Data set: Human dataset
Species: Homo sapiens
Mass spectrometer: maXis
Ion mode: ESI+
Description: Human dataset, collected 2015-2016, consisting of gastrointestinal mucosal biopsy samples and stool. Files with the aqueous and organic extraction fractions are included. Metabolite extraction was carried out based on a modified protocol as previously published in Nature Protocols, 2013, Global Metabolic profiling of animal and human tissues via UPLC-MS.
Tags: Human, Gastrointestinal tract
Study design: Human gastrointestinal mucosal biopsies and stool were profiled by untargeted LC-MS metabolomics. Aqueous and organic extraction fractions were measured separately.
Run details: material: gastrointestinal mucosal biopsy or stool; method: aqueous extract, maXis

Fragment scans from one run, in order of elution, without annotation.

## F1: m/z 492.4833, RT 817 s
intense: m/z 169.028,236.240,264.274
moderate: m/z 50.056,94.989,95.087,96.081,98.988,107.088,109.103,110.104,113.002,123.128,139.149,141.128,163.997,166.166,179.187,181.068,202.091,208.206,224.236,225.058,237.240,253.271,254.252,256.259,265.273,266.278,282.283,323.077,327.217,327.249,327.307,489.300,490.307

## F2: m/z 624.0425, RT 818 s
intense: m/z 622.038
moderate: m/z 540.014
faint: m/z 393.976,415.977,455.993,475.997,477.996,558.023,624.040

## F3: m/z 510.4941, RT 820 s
intense: m/z 236.240,264.271
moderate: m/z 128.139,135.124,147.043,169.025,224.235,225.247,237.243,252.271,254.250,255.139,255.255,256.265,263.083,265.277,274.278,282.284,395.351,396.361,397.374,454.248,459.299,462.482,474.470,494.502,507.314
faint: m/z 110.096,113.002,187.030,250.254,280.176,283.258,337.275,377.806,492.472

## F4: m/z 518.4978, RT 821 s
intense: m/z 180.981,262.257,263.256,280.267
moderate: m/z 94.080,109.066,133.085,143.090,164.984,166.984,169.030,174.963,179.004,180.005,180.939,192.984,195.002,197.012,198.938,210.996,212.062,213.008,221.154,223.177,229.023,229.999,237.126,241.048,245.064,250.254,262.302,264.275,295.130,347.175,351.254,515.347

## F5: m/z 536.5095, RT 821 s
intense: m/z 262.256
moderate: m/z 250.254,263.258,264.271,280.265
faint: m/z 107.084,236.240,251.258,265.273,281.272,282.282,518.501,519.498

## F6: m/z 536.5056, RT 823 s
intense: m/z 262.255
moderate: m/z 236.239,250.253,252.274,263.258,264.268,280.266,281.268,518.494
faint: m/z 107.086,112.999,163.162,169.025,172.173,193.109,200.162,212.931,219.139,237.237,240.943,254.253,256.266,264.327,265.272,266.278,282.280,283.294,284.291,395.202,423.386,482.258,488.481,500.480,501.482,519.491,520.505

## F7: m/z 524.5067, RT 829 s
intense: m/z 250.254
moderate: m/z 238.254,251.258,264.269,268.264
faint: m/z 236.238,239.254,252.263,256.268,265.270,269.268

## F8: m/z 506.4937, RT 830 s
intense: m/z 250.254
moderate: m/z 76.975,112.999,123.119,135.117,149.037,151.146,162.916,166.046,169.026,207.225,236.251,238.254,239.001,239.269,248.901,250.309,251.259,253.272,256.284,264.268,265.271,267.266,268.261,281.886,282.280,283.208,283.273,313.271,321.109,372.141,395.351,395.998,428.164,459.359,476.485

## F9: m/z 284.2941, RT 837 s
intense: m/z 88.914,105.064,107.082,107.099,109.104,115.960,119.089,135.082,135.118,145.101,147.119,149.130,159.112,167.861,174.144,175.113,176.880,181.121,185.129,187.105,187.141,192.872,200.205,201.131,211.885,213.122,215.888,226.908,229.140,230.865,238.882,243.206,245.876,267.215,269.188,284.298

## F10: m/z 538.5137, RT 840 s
intense: m/z 264.267
moderate: m/z 252.266,265.269,282.276
faint: m/z 253.269,256.261,266.273,283.280,520.502

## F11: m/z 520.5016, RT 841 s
intense: m/z 264.265
moderate: m/z 252.264,265.268,282.275
faint: m/z 253.269,256.262,266.272,283.277,520.498

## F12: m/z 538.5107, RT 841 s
intense: m/z 264.266
moderate: m/z 252.265,265.268,282.275
faint: m/z 253.268,283.278

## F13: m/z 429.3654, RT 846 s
intense: m/z 165.089
moderate: m/z 56.054,107.089,113.000,121.100,133.063,135.077,137.095,142.168,147.082,149.090,150.104,163.109,164.080,166.095,167.075,173.099,173.128,177.089,177.121,191.104,201.124,201.169,202.125,203.133,205.123,215.140,218.079,233.151,247.160,250.134,331.270,335.192,426.373,427.312,429.359

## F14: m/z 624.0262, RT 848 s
intense: m/z 622.023
moderate: m/z 540.000
faint: m/z 393.967,413.972,455.983,475.988,477.984,558.009,624.026

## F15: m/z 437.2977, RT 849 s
intense: m/z 112.997,169.027
moderate: m/z 47.044,94.990,95.082,109.100,114.002,127.077,133.114,137.120,139.012,139.061,139.143,155.111,170.029,193.057,194.066,210.053,223.169,240.999,251.120,257.963,269.108,281.288,282.199,296.326,297.076,321.173,355.174,367.320,392.279,434.370,435.195,435.226,435.313,435.767

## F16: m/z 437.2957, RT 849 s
intense: m/z 112.997,169.023
moderate: m/z 75.888,112.960,114.089,115.004,123.121,129.067,136.992,141.104,149.018,156.998,158.997,165.095,171.026,179.185,187.033,187.153,221.119,226.005,227.043,238.094,248.170,267.281,277.199,315.133,315.179,319.342,335.181,340.204,351.165,375.779,379.258,421.289,423.325,435.312

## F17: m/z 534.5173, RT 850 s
intense: m/z 264.266
moderate: m/z 109.096,112.998,166.864,236.234,243.970,252.270,256.254,264.327,266.281,268.941,278.277,279.288,280.259,282.271,296.308,318.792,520.481
faint: m/z 95.101,105.032,133.102,135.116,156.162,165.174,184.061,195.998,242.943,249.069,266.866,283.268,307.101,310.986,326.986,363.786,399.349,428.873

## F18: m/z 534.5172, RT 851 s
intense: m/z 264.264
moderate: m/z 109.107,169.021,252.262,278.276,279.283,280.263,282.276,381.791,502.487,531.377
faint: m/z 46.027,72.085,96.086,107.087,112.123,121.097,151.075,152.166,159.137,159.210,162.031,187.034,194.207,213.945,214.087,224.936,243.048,248.057,251.270,253.265,265.269,267.856,299.003,426.783,505.511

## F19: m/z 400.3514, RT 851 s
intense: m/z 400.351
moderate: m/z 115.962,126.962,131.028,131.953,133.969,147.114,173.133,183.896,185.132,205.157,218.202,220.962,230.995,246.940,262.248,274.778,283.154,285.796,287.276,297.184,298.910,303.315,309.820,311.930,313.934,328.987,331.247,344.123,350.945,351.947,366.991,381.095,385.319,397.955,398.425

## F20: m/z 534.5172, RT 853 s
intense: m/z 264.265
moderate: m/z 109.099,124.878,169.015,208.927,219.104,252.265,262.267,265.268,266.267,278.288,280.262,282.273,318.802,337.258,363.776,426.799,520.503,532.424
faint: m/z 83.871,96.922,98.056,111.079,136.118,196.003,196.945,208.209,210.995,238.247,262.970,272.200,283.117,352.801,408.806,424.798,532.349

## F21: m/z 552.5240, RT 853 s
intense: m/z 264.264
moderate: m/z 250.246,252.265,253.270,265.267,266.277,278.279,282.275
faint: m/z 109.099,211.200,238.250,251.254,268.257,279.284,283.279,284.283,296.283,504.502,505.493,534.514,535.515,536.521,550.613

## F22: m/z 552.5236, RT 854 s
intense: m/z 264.264
moderate: m/z 250.250,251.251,252.263,265.268,266.274,278.280,279.279,282.275,283.276,537.542
faint: m/z 112.999,210.219,211.197,232.777,235.164,238.244,239.244,253.267,255.071,267.270,268.260,270.276,284.287,296.298,298.310,398.006,417.228,504.494,516.515,518.519,534.510,536.513,549.333,550.599,550.632

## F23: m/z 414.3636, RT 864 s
intense: m/z 414.363
moderate: m/z 103.977,109.072,114.084,119.085,120.084,121.084,136.057,143.002,152.087,179.085,188.083,188.129,190.160,234.028,256.981,257.150,285.062,285.203,295.089,297.114,297.145,299.146,300.150,309.104,313.129,313.207,318.123,344.139,356.145,370.014,371.028,371.227,386.920,395.293,397.247

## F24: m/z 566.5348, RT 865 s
intense: m/z 264.263
moderate: m/z 236.233,252.263,265.265,282.272,548.525
faint: m/z 253.263,266.267,283.274,284.286,292.296,550.532

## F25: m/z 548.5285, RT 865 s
intense: m/z 236.230,264.263,265.263,282.277
moderate: m/z 112.997,114.093,119.078,135.116,137.051,165.932,237.231,250.252,250.994,252.267,253.270,258.063,270.013,281.302,283.283,284.287,296.320,312.324,340.909,355.211,360.144,375.144,381.146,414.951,420.048,493.988,494.017,494.982,500.395,506.526,518.523,530.515

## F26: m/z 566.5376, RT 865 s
intense: m/z 264.263
moderate: m/z 236.232,237.235,252.263,265.266,282.272,548.528
faint: m/z 109.099,224.232,254.245,255.250,266.270,283.277,518.512,549.528

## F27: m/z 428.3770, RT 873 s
intense: m/z 428.380
moderate: m/z 116.975,125.133,127.071,141.003,144.991,150.976,153.096,164.089,165.083,168.072,171.004,172.978,173.093,178.995,181.051,186.877,209.075,213.035,218.057,224.038,231.133,231.157,241.058,246.180,257.176,307.231,309.000,314.260,315.819,328.812,330.042,331.282,331.817,379.023,388.207

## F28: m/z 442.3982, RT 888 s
intense: m/z 442.395
moderate: m/z 64.953,97.025,114.036,115.980,142.080,144.951,159.870,169.090,170.969,184.962,198.126,215.961,220.070,223.974,226.088,241.081,265.117,268.142,287.205,299.192,327.218,332.214,351.805,353.178,368.011,372.160,373.246,382.170,399.225,405.372,419.285,426.327,427.358,439.241,439.466

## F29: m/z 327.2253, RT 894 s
intense: m/z 327.224
moderate: m/z 100.959,112.119,115.962,122.098,126.965,156.028,192.871,211.151,212.872,215.886,217.872,217.914,219.876,221.858,222.870,228.903,233.902,235.898,240.860,241.134,243.890,244.888,247.875,253.079,256.897,257.267,258.109,258.873,266.973,267.288,279.161,283.201,311.195,320.986,325.211

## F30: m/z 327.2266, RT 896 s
intense: m/z 327.224
moderate: m/z 113.089,115.967,116.971,128.109,142.080,154.051,158.962,164.148,181.170,192.871,196.023,198.008,199.119,204.863,212.867,213.870,217.882,220.869,222.869,223.879,227.957,230.873,233.901,238.873,239.877,241.165,244.885,251.895,256.267,261.043,261.895,283.255,285.088,308.234,325.215

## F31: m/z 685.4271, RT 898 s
intense: m/z 685.424
moderate: m/z 121.103,133.093,158.972,207.030,234.079,283.275,331.770,365.174,376.200,420.228,441.203,484.324,497.266,501.223,514.604,531.377,551.342,552.324,618.512,618.566,644.263,646.020,651.356,683.220,683.447

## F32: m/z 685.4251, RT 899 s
intense: m/z 685.423
moderate: m/z 337.176,341.199,440.269,552.314,589.197,669.048,683.437
faint: m/z 222.988,263.235,264.265,343.004,378.420,435.100,435.345,441.213,482.257,489.271,498.291,584.998,603.507,609.374,611.341,617.544,642.202,665.438,670.422,673.065,674.669,683.407,683.735

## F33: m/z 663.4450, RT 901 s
intense: m/z 439.198,495.260,496.264,551.325,552.332
moderate: m/z 147.114,223.028,247.214,251.036,264.272,280.037,299.249,307.105,319.983,329.901,383.133,397.882,440.197,457.183,465.320,479.263,495.199,497.260,538.250,551.175,551.210,552.431,552.486,554.657,560.373,575.265,607.377,608.383,609.391,647.441,663.452

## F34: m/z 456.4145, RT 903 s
intense: m/z 456.416
moderate: m/z 120.151,134.084,159.010,167.040,170.033,195.143,203.148,244.086,257.077,259.143,265.091,310.158,319.124,331.138,334.943,343.222,344.228,356.296,388.251,397.272,413.165,417.300,426.363,427.382,437.118,440.374,452.474,453.184,454.367

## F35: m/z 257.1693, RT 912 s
intense: m/z 167.064,239.156
moderate: m/z 97.965,102.094,105.076,110.092,117.958,119.956,121.955,129.101,132.996,139.073,145.040,150.099,153.047,157.102,158.003,168.072,169.059,179.153,181.171,195.117,198.009,199.110,201.126,204.956,209.034,215.148,222.146,228.898,230.869,238.131,239.203,240.161,241.153,241.891

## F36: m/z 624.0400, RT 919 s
intense: m/z 622.033
moderate: m/z 477.991,540.010,558.023
faint: m/z 125.994,311.949,351.962,393.973,413.979,415.975,455.996,457.996,475.997,541.012,624.036

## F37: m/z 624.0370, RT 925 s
intense: m/z 622.038
moderate: m/z 264.273,476.005,477.999,540.014,558.025
faint: m/z 331.954,351.960,393.978,413.983,415.979,455.997,541.018,624.043

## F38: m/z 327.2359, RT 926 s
intense: m/z 327.235
moderate: m/z 49.007,111.056,126.966,133.019,136.030,174.993,175.114,184.209,186.030,186.228,187.148,192.875,194.873,204.868,210.883,212.877,215.894,217.893,219.881,220.870,228.898,230.876,233.906,241.883,243.884,244.904,246.877,251.909,254.988,256.269,283.225,283.900,288.152,301.197,325.221

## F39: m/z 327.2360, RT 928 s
intense: m/z 327.237
moderate: m/z 117.904,117.964,146.017,176.123,176.979,177.869,181.045,187.018,192.879,194.896,202.872,210.889,212.883,215.894,220.872,225.024,225.120,232.874,233.899,234.920,235.896,235.917,238.170,239.165,243.884,245.882,253.914,258.892,263.893,271.925,306.126,311.192,312.180,325.224,325.252

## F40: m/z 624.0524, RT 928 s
intense: m/z 622.041
moderate: m/z 264.273,393.978,413.982,476.000,477.997,540.017,558.028
faint: m/z 245.941,290.934,311.954,331.959,353.956,373.981,415.983,455.996,457.987,541.019,624.049
